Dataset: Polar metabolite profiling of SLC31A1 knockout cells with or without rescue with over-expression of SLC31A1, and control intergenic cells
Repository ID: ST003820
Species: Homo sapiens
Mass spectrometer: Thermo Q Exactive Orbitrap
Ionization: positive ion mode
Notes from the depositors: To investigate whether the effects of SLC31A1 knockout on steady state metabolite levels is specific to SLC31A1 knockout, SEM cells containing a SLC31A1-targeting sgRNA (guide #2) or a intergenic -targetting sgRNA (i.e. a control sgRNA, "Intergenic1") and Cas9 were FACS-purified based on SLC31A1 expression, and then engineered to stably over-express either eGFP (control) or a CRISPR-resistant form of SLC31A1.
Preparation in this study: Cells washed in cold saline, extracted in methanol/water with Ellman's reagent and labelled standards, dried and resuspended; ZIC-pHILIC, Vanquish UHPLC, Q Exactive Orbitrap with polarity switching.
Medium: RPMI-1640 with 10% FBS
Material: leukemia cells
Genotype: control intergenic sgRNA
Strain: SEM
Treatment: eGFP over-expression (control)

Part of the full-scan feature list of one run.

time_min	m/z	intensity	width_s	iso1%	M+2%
8.65	335.025	4.3e5	5	-	-
8.65	218.066	3.9e5	24	-	-
8.65	155.107	3.8e5	83	-	-
8.65	360.140	3.5e5	14	-	-
8.65	156.029	3.3e5	14	-	-
8.65	278.087	3.1e5	16	-	-
8.65	190.035	3.0e5	13	-	-
8.65	200.055	2.9e5	21	-	-
8.65	198.112	2.8e5	72	-	-
8.65	208.045	2.7e5	10	-	-
8.65	200.164	2.6e5	83	-	-
8.65	182.033	2.6e5	22	-	-
8.65	296.079	2.5e5	6	-	-
8.65	566.000	2.4e5	8	-	-
8.65	176.055	2.3e5	11	-	-
8.65	142.061	2.3e5	8	-	-
8.65	234.061	2.2e5	10	-	-
8.65	400.244	2.2e5	45	-	-
8.65	172.024	2.2e5	6	-	-
8.65	445.978	2.2e5	10	-	-
8.65	154.086	2.2e5	25	-	-
8.65	128.034	2.1e5	27	-	-
8.65	151.098	1.9e5	13	-	-
8.65	365.206	1.5e5	10	-	-
8.65	256.166	1.4e5	10	-	-
8.67	118.050	8.8e5	24	-	-
8.67	364.017	5.0e5	8	-	-
8.67	246.061	4.7e5	10	-	-
8.67	164.055	4.3e5	57	-	-
8.67	202.071	4.1e5	18	-	-
8.67	236.077	4.1e5	19	-	-
8.67	307.026	2.9e5	10	-	-
8.67	324.028	2.7e5	11	-	-
8.67	198.097	1.9e5	11	-	-
8.70	301.074	4.5e5	8	-	-
8.70	146.045	3.2e5	19	-	-
8.70	237.072	3.0e5	8	-	-
8.70	212.103	2.9e5	19	-	-
8.70	168.032	1.7e5	6	-	-
8.73	104.107	1.8e6	10	-	-
